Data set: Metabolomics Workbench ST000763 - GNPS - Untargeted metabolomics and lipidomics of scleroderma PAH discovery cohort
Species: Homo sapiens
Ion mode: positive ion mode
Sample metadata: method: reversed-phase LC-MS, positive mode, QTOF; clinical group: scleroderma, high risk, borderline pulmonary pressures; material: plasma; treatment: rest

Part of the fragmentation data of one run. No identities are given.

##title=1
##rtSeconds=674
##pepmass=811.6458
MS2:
    184.0731:999
    185.0749:100
    323.2224:48
    369.3511:392
    383.2563:48
    628.5378:60
    726.5767:44
    751.5910:775
    752.5265:69
    809.0196:44
//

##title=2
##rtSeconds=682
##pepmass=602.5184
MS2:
    88.0758:35
    88.1133:362
    525.2221:27
    537.2539:16
    602.5168:999
//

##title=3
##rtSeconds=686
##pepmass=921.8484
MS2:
    369.3504:58
    370.3559:49
    623.5743:289
    624.5795:692
    647.5757:25
    648.5792:63
    921.8428:999
//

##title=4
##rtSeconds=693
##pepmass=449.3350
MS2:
    59.0630:436
    84.0827:15
    88.1138:19
    102.1310:18
    279.1364:21
    326.9102:15
    350.3429:104
    362.2159:18
    362.2471:19
    366.1712:30
    366.2111:27
    388.9828:15
    407.1826:18
    449.3397:999
//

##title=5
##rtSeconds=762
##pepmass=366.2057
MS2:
    88.1130:624
    201.0457:101
    223.1070:63
    279.0930:999
    282.1806:39
    324.1925:33
    331.2507:40
//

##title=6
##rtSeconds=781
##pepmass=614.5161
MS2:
    100.1126:213
    252.9799:13
    267.0000:14
    281.0134:51
    295.0323:16
    309.0468:11
    549.3254:19
    551.3120:17
    563.3433:61
    579.3730:74
    579.5285:14
    597.3862:27
    597.4654:22
    614.5147:999
//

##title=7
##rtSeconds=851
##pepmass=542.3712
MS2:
    196.9743:58
    222.9899:59
    225.0064:335
    235.0258:86
    253.0389:105
    465.2823:40
    477.2877:80
    495.2965:88
    507.3364:842
    524.3611:51
    525.3492:206
    542.3725:999
//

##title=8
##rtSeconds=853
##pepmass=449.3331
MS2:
    59.0630:444
    350.1896:15
    350.3422:76
    366.1823:14
    366.2135:18
    389.0087:20
    389.2183:16
    449.3384:999
//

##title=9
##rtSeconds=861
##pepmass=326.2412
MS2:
    88.1135:999
    89.1164:66
    100.1135:70
    107.9669:37
    127.0866:46
    171.1126:43
    181.0149:82
    225.1224:52
    239.1472:141
    265.9542:45
    265.9911:100
    266.9845:39
    267.1311:49
    309.2292:209
//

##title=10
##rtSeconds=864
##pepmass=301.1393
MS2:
    88.1129:70
    127.0875:37
    132.9337:38
    180.9779:999
    188.9979:44
    214.1549:224
    222.9065:72
    240.9184:43
    240.9926:36
    241.0348:176
    284.1749:64
    284.2952:43
    301.1410:646
//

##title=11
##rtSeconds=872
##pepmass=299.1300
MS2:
    88.1132:152
    96.9515:143
    102.1269:48
    105.0272:53
    130.9385:785
    153.0133:70
    180.9787:105
    187.0008:999
    212.1420:102
    238.9333:125
    240.1326:51
    243.0638:358
    255.0187:86
    299.1259:799
//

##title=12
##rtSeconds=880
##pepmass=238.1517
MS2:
    84.0821:164
    88.1130:260
    98.9750:39
    112.0503:96
    137.0347:65
    137.0704:58
    154.0615:79
    154.0975:127
    155.0824:76
    179.0798:53
    196.1080:193
    196.1432:302
    221.1509:172
    238.1544:999
//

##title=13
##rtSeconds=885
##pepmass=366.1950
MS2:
    88.1133:511
    201.0460:119
    223.1077:53
    279.0936:999
    282.1815:34
    324.1935:31
//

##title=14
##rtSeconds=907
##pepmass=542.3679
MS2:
    196.9762:55
    206.9966:45
    222.9909:50
    225.0077:331
    235.0268:139
    237.0426:38
    253.0381:133
    477.2849:81
    495.2988:93
    507.3323:945
    524.3597:75
    525.3499:139
    525.4467:40
    542.3715:999
//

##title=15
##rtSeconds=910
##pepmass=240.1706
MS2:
    84.0821:61
    85.0408:518
    127.0868:999
    149.0235:86
    153.1013:39
    155.1172:33
    156.0773:36
    180.9784:198
    198.0870:130
    198.1233:96
    223.1166:46
    240.1676:350
//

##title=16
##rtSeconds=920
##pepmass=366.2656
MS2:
    88.1130:648
    201.0461:94
    223.1079:48
    279.0933:999
    282.1818:36
    324.1925:31
    331.2556:38
    366.2641:230
//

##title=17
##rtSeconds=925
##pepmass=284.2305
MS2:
    88.1131:999
    114.9619:68
    127.0866:47
    183.1121:56
    197.1278:90
    199.1800:146
    201.1588:69
    225.1218:73
    239.1475:93
    242.1485:75
    242.1871:50
    267.1466:134
    267.1826:53
    284.2315:699
//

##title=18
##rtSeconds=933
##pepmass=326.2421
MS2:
    88.0776:29
    88.1134:784
    89.1164:53
    100.1132:42
    181.0156:42
    197.1325:34
    225.1230:40
    239.1474:133
    265.9571:48
    265.9886:82
    284.1639:32
    284.1962:27
    309.2261:174
    326.2458:999
//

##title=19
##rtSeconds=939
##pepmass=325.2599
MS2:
    84.0827:74
    88.1132:999
    127.0880:52
    139.0140:51
    181.0591:60
    196.1428:73
    223.1081:170
    224.1009:55
    238.1541:201
    242.1858:128
    264.9937:130
    266.1861:58
    283.1757:90
    325.2610:931
//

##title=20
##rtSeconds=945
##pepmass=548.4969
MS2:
    107.0498:182
    149.0597:364
    163.1110:60
    167.0700:195
    419.3512:879
    475.4147:999
    531.4762:154
    548.5027:917
//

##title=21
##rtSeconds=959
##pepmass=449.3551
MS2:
    59.0631:999
    350.3434:152
    366.2149:30
//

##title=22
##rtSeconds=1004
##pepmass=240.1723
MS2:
    84.0816:58
    85.0408:462
    127.0865:999
    149.0234:71
    153.1012:42
    156.0764:39
    180.9780:188
    181.0973:31
    195.1223:44
    198.0884:116
    198.1227:97
    198.1573:37
    223.1149:71
    240.1687:305
//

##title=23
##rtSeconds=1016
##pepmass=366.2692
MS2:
    88.1134:562
    201.0471:108
    223.1079:64
    279.0933:999
    282.1827:42
    324.1953:38
//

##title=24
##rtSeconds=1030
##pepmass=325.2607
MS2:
    88.1131:999
    127.0864:72
    181.0609:54
    196.1469:62
    208.1680:52
    223.1076:179
    224.1035:69
    224.1420:55
    238.1563:190
    242.1869:160
    264.9900:170
    266.1858:50
    283.1777:97
    325.2599:816
//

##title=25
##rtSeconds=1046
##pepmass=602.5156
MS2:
    88.0768:67
    88.1132:398
    525.2214:32
    602.5134:999
//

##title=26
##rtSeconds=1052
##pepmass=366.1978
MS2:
    88.1133:552
    201.0467:109
    223.1066:61
    279.0937:999
    282.1819:36
    324.1941:44
    331.2492:37
    366.2009:432
//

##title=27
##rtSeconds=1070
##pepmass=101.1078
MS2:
    55.0574:121
    56.0609:212
    59.0633:249
    83.0867:21
    84.0902:265
    101.1104:999
//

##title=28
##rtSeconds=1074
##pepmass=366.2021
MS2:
    88.1132:284
    100.1115:33
    127.0854:34
    181.0565:43
    201.0452:104
    223.1071:90
    279.0940:999
    282.1816:89
    283.1810:42
    296.9202:39
    314.9199:38
    324.1925:49
    331.9499:57
    366.2022:417
//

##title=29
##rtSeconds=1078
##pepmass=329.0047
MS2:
    59.0633:43
    80.9766:52
    88.1133:63
    98.9854:987
    100.1141:92
    174.9921:481
    176.9895:212
    251.0011:221
    252.9968:446
    269.1913:32
    270.1452:67
    312.1578:67
    312.1877:41
    329.0070:999
//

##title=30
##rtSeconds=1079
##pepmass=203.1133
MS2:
    82.9994:999
    98.0955:91
    100.1096:61
    101.0079:651
    101.0304:46
    105.0677:47
    111.0064:32
    143.0171:252
    143.0341:46
    143.0556:984
    161.0930:58
    162.0335:59
    168.1071:80
    203.1163:353
//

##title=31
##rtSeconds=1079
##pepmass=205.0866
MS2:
    84.0010:277
    84.9972:769
    88.1172:113
    98.0983:180
    103.0033:828
    118.0891:999
    145.0181:728
    145.0521:936
    148.1090:294
    169.9631:473
    170.1206:315
    170.9666:316
    186.9949:124
    189.0964:249
//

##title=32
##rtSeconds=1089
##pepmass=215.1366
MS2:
    84.0825:232
    112.9202:458
    113.9513:867
    127.0862:280
    128.0896:238
    131.0825:712
    154.9326:999
    154.9792:699
    172.9378:259
    173.0882:222
    173.1296:858
    196.9389:383
    198.1342:229
    215.1369:845
//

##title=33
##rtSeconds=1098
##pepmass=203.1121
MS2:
    82.9988:999
    101.0088:734
    101.9492:47
    101.9746:46
    102.0899:35
    111.0050:37
    128.9543:41
    143.0213:261
    143.0552:879
    162.0040:33
    173.1117:37
    203.1113:356
//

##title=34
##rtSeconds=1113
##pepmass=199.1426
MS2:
    54.9894:60
    97.9900:76
    98.9760:788
    115.0486:93
    116.9508:95
    129.1037:65
    138.9697:74
    140.0016:139
    157.0969:388
    157.9737:408
    158.0125:517
    180.9774:83
    181.0263:61
    199.1436:999
//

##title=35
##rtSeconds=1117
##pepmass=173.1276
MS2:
    71.9416:92
    73.0457:56
    83.0529:40
    89.0364:96
    112.9230:215
    113.9503:116
    115.0824:39
    128.0943:49
    131.0801:579
    154.9276:220
    154.9703:81
    155.0716:216
    170.9612:142
    173.1275:999
//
